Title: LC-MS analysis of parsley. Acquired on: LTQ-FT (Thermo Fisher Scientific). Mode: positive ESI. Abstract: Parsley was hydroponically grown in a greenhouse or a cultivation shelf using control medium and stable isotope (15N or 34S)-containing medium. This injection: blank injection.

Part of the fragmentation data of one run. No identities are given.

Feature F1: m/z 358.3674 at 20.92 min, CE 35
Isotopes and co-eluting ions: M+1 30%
[339.8130:10000]
[312.3383:4644]
[314.2322:4121]
[317.1673:3237]
[339.0117:2023]
[315.0683:1780]
[106.1064:1598]
[248.3103:1219]
[318.0738:1209]
[313.0212:1116]
[347.9001:1016]
[324.9024:959]
[298.6773:952]
[297.2763:869]
[301.6818:732]
[329.9471:731]
[304.1089:634]
[202.2038:456]
[145.0685:427]
[344.2048:417]
[331.0383:370]
[267.9706:311]
[181.1957:284]
[208.8651:269]
[328.9469:212]

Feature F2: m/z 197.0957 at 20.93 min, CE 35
[104.9287:10000]
[119.0257:3569]
[178.9654:496]

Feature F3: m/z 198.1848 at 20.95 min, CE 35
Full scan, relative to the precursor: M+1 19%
[82.9811:10000]
[97.0977:7847]
[104.9081:6699]
[81.0217:6440]
[95.0313:5459]
[121.1019:5298]
[106.0745:5273]
[107.0750:5151]
[69.0711:4731]
[111.0857:4146]
[92.9796:3403]
[128.0088:3303]
[180.0129:3186]
[156.9749:3105]
[114.0889:2900]
[100.0939:2886]
[86.0547:2476]
[156.1561:2336]
[120.1293:2146]
[118.9880:2054]
[79.0225:1986]
[72.0359:1797]
[125.0621:1725]
[67.0277:1646]
[70.9994:1533]
[109.0013:1476]
[124.1439:984]
[139.1660:904]
[163.1566:785]
[135.0720:753]
[170.0776:750]
[110.1037:727]
[84.9309:652]
[70.0848:563]
[91.0646:523]
[154.0486:506]

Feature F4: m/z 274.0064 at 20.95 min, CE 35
[232.9979:10000]
[256.0323:9502]
[255.1277:3560]
[230.0456:2676]
[230.9714:2078]
[172.1052:2048]
[251.1671:1356]
[217.1621:1110]
[172.9358:880]
[217.9744:860]
[257.0274:851]
[247.0302:772]
[198.9362:750]
[145.0960:714]
[161.0440:688]
[188.1745:676]
[257.8906:655]
[216.1884:611]
[228.0586:603]
[245.9843:576]
[149.0138:527]
[177.1309:523]
[253.8862:504]
[150.1712:495]
[132.8941:442]
[206.1530:426]
[162.1736:327]
[147.1338:307]
[231.9740:265]
[186.2218:261]
[95.9647:258]
[193.2273:246]
[227.1983:227]
[82.9607:226]

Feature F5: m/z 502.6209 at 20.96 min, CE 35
[484.9654:10000]
[484.0554:6074]
[461.2543:5986]
[221.0873:5098]
[357.8079:4937]
[372.8245:4663]
[493.9991:4595]
[479.3762:4250]
[488.3934:4175]
[465.4525:3298]
[485.7504:3298]
[357.0237:2324]
[458.9027:1351]
[281.1982:1188]
[495.9327:1185]
[365.9249:1029]
[489.9888:1028]

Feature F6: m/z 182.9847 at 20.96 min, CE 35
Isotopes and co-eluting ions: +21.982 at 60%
[141.8842:10000]
[165.0034:334]

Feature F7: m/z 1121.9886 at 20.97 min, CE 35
[990.1724:10000]
[890.1584:3267]
[778.1349:2306]
[878.1948:2091]
[991.2164:1636]
[970.0892:947]
[790.3522:645]
[678.2211:578]
[879.1294:562]
[665.9926:417]
[779.1934:377]
[566.2648:374]
[765.9841:362]
[655.0856:359]
[858.0356:347]
[645.8467:325]
[554.1196:244]
[1075.6106:234]
[634.1897:217]
[891.0088:205]

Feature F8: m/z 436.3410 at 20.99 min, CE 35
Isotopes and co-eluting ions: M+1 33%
[391.2440:10000]
[148.9717:726]
[419.3231:493]
[396.0157:417]
[408.7322:334]
[427.4603:334]
[278.9346:216]
[420.9837:202]

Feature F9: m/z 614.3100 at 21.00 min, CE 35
[595.6796:10000]
[572.9493:4153]
[422.3404:4048]
[327.2161:2856]
[596.9714:2676]
[579.2972:2634]
[494.9706:2534]
[586.9025:2155]
[599.9780:1428]
[433.9514:1349]
[519.8103:953]
[557.9391:806]
[499.3065:734]
[508.8450:601]

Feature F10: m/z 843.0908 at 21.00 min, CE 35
[829.9017:10000]
[825.5656:9375]
[803.0963:7368]
[662.9915:6270]
[804.8704:3840]
[710.6710:3320]
[824.5897:3027]
[750.6971:2433]
[806.7808:1942]
[733.9256:1315]
[785.3297:907]

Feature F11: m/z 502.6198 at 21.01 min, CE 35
[478.7953:10000]
[484.0453:7466]
[485.1469:5684]
[461.4904:3303]
[455.7736:1979]
[467.2957:1810]
[441.1397:1720]
[385.1192:1427]
[458.8798:1324]
[428.1554:1279]
[460.7182:1172]
[473.2160:1124]
[457.3515:1082]
[364.2643:782]
[243.2879:582]

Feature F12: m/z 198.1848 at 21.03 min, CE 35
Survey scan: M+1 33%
[82.9125:10000]
[96.9791:8623]
[104.9308:6704]
[106.0458:6318]
[94.9458:5801]
[106.9679:5532]
[80.9670:5088]
[121.1157:4653]
[180.0990:4243]
[69.0650:4153]
[92.9725:4077]
[111.0553:3945]
[114.1133:3525]
[99.9698:3206]
[120.1221:3013]
[156.9597:2737]
[125.0855:2070]
[86.0858:2052]
[156.0522:1913]
[78.9597:1873]
[139.0818:1779]
[119.0258:1635]
[109.0642:1626]
[67.0404:1573]
[71.9733:1538]
[163.0868:1451]
[135.1806:1394]
[142.1264:1266]
[138.0511:1098]
[181.1874:1047]
[71.0545:934]
[110.1064:710]
[95.9997:662]
[91.0139:432]
[154.1410:384]
[83.9833:373]

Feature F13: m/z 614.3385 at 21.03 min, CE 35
[568.0153:10000]
[572.5469:4709]
[595.8622:4597]
[596.7932:3569]
[539.7632:1315]
[550.6259:1313]
[576.9271:1313]
[521.1562:1293]
[578.0551:1097]
[389.2380:1057]
[393.1610:1021]
[571.4579:983]
[309.0294:726]
[578.8754:614]
[546.1070:470]

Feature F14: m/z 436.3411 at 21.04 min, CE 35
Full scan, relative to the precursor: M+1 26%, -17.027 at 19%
[391.0667:10000]
[417.8926:1755]
[149.0797:598]
[278.8004:481]
[419.0009:333]
[394.8861:315]
[260.0774:267]
[166.9883:246]

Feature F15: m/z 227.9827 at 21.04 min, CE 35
[186.9487:10000]
[209.9530:1445]
[212.1244:338]
[192.0656:281]
[205.0910:261]
[115.9714:238]
[190.0740:210]

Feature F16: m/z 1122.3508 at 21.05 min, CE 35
[990.1121:10000]
[890.0082:4343]
[878.1926:1500]
[991.3232:1067]
[778.2304:977]
[779.3030:822]
[766.1552:617]
[891.2645:467]
[870.5096:427]
[767.1110:354]
[666.0956:311]
[561.4038:271]
[678.0482:255]
[879.2043:233]
[414.9847:233]
[970.2899:215]

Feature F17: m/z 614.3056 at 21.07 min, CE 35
[288.2332:10000]
[569.6032:7656]
[539.1374:6777]
[596.5991:6719]
[595.8344:6426]
[541.9451:5820]
[585.6951:4629]
[611.6483:4517]
[586.8150:4385]
[588.5624:3560]
[578.8876:3435]
[521.3566:3193]
[577.6065:1644]
[459.1508:1327]
[552.9529:1164]

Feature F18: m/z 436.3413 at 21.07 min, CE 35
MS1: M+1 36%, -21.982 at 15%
[391.1043:10000]
[390.4688:3936]
[417.9731:1302]
[395.0096:848]
[418.9668:593]
[392.0183:562]
[148.9267:385]
[373.0219:350]
[279.1716:330]

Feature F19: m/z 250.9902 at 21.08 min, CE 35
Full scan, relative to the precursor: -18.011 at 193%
[233.1409:10000]
[210.0069:5132]
[209.1249:5054]
[235.0945:2847]
[175.0293:2050]
[180.0821:1802]
[117.0361:1731]
[136.0820:1299]
[228.0031:979]
[226.8500:754]
[181.0412:710]
[236.1766:685]
[222.9219:673]
[215.0372:643]
[137.0220:620]
[204.0483:556]
[191.0890:535]
[205.0810:509]
[234.2709:488]
[194.9367:416]
[151.1334:381]
[98.9359:349]
[148.1845:338]
[107.1131:300]
[212.1871:298]
[221.1340:281]
[121.1303:276]
[153.0553:260]
[192.8939:248]
[207.2604:236]
[145.0478:223]

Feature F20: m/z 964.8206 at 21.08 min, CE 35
[947.2056:10000]
[849.8472:9141]
[949.7044:8467]
[882.6013:6299]

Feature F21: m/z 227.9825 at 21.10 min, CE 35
[186.9872:10000]
[209.8063:2170]
[172.0687:643]
[211.0732:469]
[184.8456:439]
[212.0337:420]
[200.0438:410]
[198.9960:299]
[204.9327:275]
[190.8366:264]
[119.0168:247]

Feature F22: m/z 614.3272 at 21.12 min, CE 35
[578.1415:10000]
[578.9426:8057]
[596.2808:6748]
[572.5901:4475]
[543.2569:4268]
[599.8423:3962]
[555.5626:3652]
[593.6647:3381]
[584.9061:3206]
[521.1094:2544]
[588.0397:2473]
[567.8704:2076]
[384.6985:1892]
[571.1821:1754]
[552.6141:1750]
[588.7064:1556]
[415.2844:1492]
[367.0656:639]

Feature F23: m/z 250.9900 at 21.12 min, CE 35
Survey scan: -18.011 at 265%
[232.9467:10000]
[209.9458:5127]
[209.0815:3394]
[234.9825:2369]
[175.0523:1951]
[227.9008:1661]
[136.1496:1625]
[117.1010:1148]
[180.0552:889]
[181.0020:873]
[98.8673:626]
[223.1072:576]
[208.0610:569]
[137.0457:538]
[174.1918:518]
[163.1154:497]
[162.0387:492]
[150.9982:489]
[193.0737:463]
[235.8976:425]
[222.1712:391]
[134.9205:374]
[206.9805:322]
[169.2046:269]
[195.1419:256]

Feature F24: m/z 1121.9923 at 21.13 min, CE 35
[990.2274:10000]
[890.1378:2876]
[991.2026:1438]
[878.2783:1321]
[790.2263:671]
[666.4228:625]
[766.1203:620]
[777.9716:597]
[879.0907:560]
[767.2787:414]
[778.9992:378]
[970.4498:333]
[1076.3572:284]
[891.4929:275]
[543.9398:260]
[667.2087:228]
[950.9471:215]

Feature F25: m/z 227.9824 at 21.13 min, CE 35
[187.0041:10000]
[210.0024:1575]
[200.0612:263]
[216.8642:250]
[212.1182:245]
[213.1431:226]
[192.2004:226]

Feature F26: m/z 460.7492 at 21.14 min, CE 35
[419.4044:10000]
[443.3759:7959]
[414.7760:5117]
[446.7459:3467]
[417.8820:2932]
[437.8050:2473]
[440.8536:2135]
[445.1919:2030]
[439.9505:2028]
[362.9347:1444]
[385.1370:1351]
[369.3626:1317]
[342.1206:1285]
[418.7240:1127]
[416.4396:1092]
[415.4143:1051]
[219.1287:832]
[377.1263:733]
[402.4446:703]
[446.1272:605]
[253.1259:541]
[133.1005:449]
[371.9619:315]
[310.3735:283]

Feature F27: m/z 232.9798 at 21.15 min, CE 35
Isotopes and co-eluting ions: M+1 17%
[191.8342:10000]
[209.8644:1975]
[217.8977:1208]
[194.9630:360]
[176.8932:328]
[215.0794:209]

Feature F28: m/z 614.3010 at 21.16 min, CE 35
[587.1230:10000]
[572.6226:9951]
[596.9006:9287]
[595.6856:8472]
[568.1616:7603]
[557.9324:5552]
[570.5444:4246]
[578.0099:3550]
[578.7490:2354]
[543.3707:2351]
[552.5549:2344]
[556.7021:2087]
[386.2767:2086]
[549.6999:1818]

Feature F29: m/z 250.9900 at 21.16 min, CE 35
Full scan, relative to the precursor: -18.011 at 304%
[233.0054:10000]
[210.0292:4841]
[208.9134:4045]
[175.0718:1976]
[136.0705:1882]
[235.1083:1343]
[180.1597:1108]
[137.1395:917]
[223.0440:880]
[227.9417:862]
[181.2337:744]
[117.0366:500]
[189.0490:433]
[205.0358:417]
[221.0330:413]
[191.0388:361]
[192.9695:310]
[227.0042:303]

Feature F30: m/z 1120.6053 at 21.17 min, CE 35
[990.3723:10000]
[1061.0715:7407]
[553.8843:6772]
[678.1163:5649]

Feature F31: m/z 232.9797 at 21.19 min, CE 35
[191.8248:10000]
[209.7757:2063]
[217.9725:1619]
[176.9696:414]
[194.8196:312]
[215.0517:210]

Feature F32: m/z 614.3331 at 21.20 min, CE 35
[595.6608:10000]
[597.1169:6338]
[463.3033:5693]
[590.7492:3723]
[555.2025:3096]
[569.3614:2996]
[572.0200:2722]
[534.8892:2578]
[573.8907:2568]
[570.7952:2273]
[572.6259:2124]
[551.4102:1996]
[538.5837:1848]
[597.7917:1829]
[358.2866:1761]
[578.0766:1324]
[586.4808:1241]
[606.2145:1088]
[569.9647:1002]
[272.9350:723]

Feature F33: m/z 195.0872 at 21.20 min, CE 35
[138.0072:10000]
[176.8960:6021]
[151.0889:689]
[89.0473:366]
[133.0602:363]
[110.0958:320]
[154.0220:285]
[148.9793:251]

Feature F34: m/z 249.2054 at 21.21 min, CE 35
[173.0175:10000]
[231.0099:3213]
[114.9515:3179]
[220.9785:1218]
[193.0017:1133]
[207.2469:919]
[116.9048:886]
[205.1319:736]
[100.8753:703]
[161.1086:619]
[208.9484:589]
[203.1274:559]
[232.9632:322]

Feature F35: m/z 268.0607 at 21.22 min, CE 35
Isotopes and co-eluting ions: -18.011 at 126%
[212.1752:10000]
[249.9263:2020]
[226.8821:1221]
[252.1593:659]
[197.0955:335]
[186.0036:274]
[238.1532:266]

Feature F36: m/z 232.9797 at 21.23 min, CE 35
[191.8863:10000]
[209.7882:1945]
[217.9875:1389]
[176.9828:388]
[194.9196:355]

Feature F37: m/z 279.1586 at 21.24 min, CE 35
[205.0695:10000]
[148.9923:3767]
[237.7622:2175]
[261.0273:911]
[166.9489:634]
[235.2593:237]

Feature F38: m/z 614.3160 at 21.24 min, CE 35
[596.2641:10000]
[570.8865:8799]
[586.1795:6431]
[554.3652:5776]
[572.6774:5391]
[593.9698:4851]
[588.0027:4800]
[597.2938:2847]
[499.8167:1803]
[421.4924:1670]
[539.8711:1276]

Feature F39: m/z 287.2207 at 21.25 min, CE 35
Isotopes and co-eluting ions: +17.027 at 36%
[269.1763:10000]
[245.9942:3960]
[224.8727:2947]
[227.1891:1906]
[160.8352:1876]
[241.2580:1599]
[270.0240:1498]
[145.1414:1348]
[231.0377:1332]
[242.9382:1222]
[255.2086:1086]
[250.7541:1058]
[248.9908:1039]
[244.0401:1022]
[217.1962:992]
[271.1459:911]
[125.1264:853]
[167.1624:776]
[183.1016:776]
[260.1652:605]
[176.8455:554]
[267.3239:513]
[229.2789:497]
[222.9326:467]
[171.0673:456]
[187.0531:451]
[130.8460:444]
[211.0593:435]
[163.0338:427]
[159.0038:423]
[123.0553:423]
[230.0287:374]
[207.9867:288]
[147.1430:288]
[199.2563:250]
[271.9409:249]

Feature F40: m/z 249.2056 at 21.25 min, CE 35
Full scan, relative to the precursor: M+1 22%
[173.0104:10000]
[231.0326:3889]
[115.0673:2681]
[203.0390:1317]
[207.9884:1046]
[116.9881:1007]
[100.8503:879]
[175.0395:804]
[189.1520:439]
[218.1730:406]
[193.0669:367]
[207.1680:338]
[209.0521:307]
[205.0306:287]
[109.0836:278]
[241.8978:275]
[121.1584:266]
[213.1049:264]
[190.9928:252]
